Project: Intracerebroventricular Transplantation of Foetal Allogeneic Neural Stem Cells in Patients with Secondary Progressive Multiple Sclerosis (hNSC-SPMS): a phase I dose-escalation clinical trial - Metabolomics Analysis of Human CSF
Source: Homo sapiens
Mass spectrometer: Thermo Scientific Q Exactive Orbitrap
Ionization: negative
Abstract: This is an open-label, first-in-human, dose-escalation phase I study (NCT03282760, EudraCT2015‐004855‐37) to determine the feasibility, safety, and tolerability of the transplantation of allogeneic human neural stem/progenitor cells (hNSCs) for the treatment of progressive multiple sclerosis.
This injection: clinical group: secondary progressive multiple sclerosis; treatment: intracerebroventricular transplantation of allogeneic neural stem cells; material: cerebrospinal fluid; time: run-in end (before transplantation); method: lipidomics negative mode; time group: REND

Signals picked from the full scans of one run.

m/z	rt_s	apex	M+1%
685.1737	185	3.7e4	46
757.1314	185	2.5e4	-
738.0932	185	2.4e4	-
156.1021	185	1.2e4	-
224.1287	185	2.6e4	-
432.1246	185	1.1e4	-
166.0978	186	1.5e4	-
449.0985	186	1.5e4	-
177.1026	186	1.5e4	-
165.1025	186	1.4e4	-
194.1181	186	1.0e4	-
816.5769	186	1.5e4	-
411.3484	186	4.3e4	-
715.1265	186	2.1e4	-
222.6783	186	2.0e4	-
716.1273	186	1.7e4	-
265.1561	186	1.2e4	-
729.1424	187	4.8e4	62
524.1126	187	1.7e4	-
188.0824	187	1.4e4	-
646.1323	187	1.1e4	-
250.1198	187	1.1e4	-
506.0505	187	5.5e4	-
748.1404	187	5.1e4	71
667.1420	187	4.9e4	67
721.1265	187	4.0e4	71
507.0483	187	3.9e4	33
179.0560	187	1.4e4	-
210.0662	187	8.6e3	-
196.0974	188	1.3e4	-
206.0932	188	1.3e4	-
661.1259	188	1.3e4	-
685.1491	188	1.1e4	-
182.0928	188	1.0e4	-
803.1976	188	7.3e4	78
625.1492	188	2.7e4	58
688.1459	188	1.7e4	-
669.1760	188	1.1e4	-
459.3276	188	9.2e3	-
148.0506	188	9.1e3	-
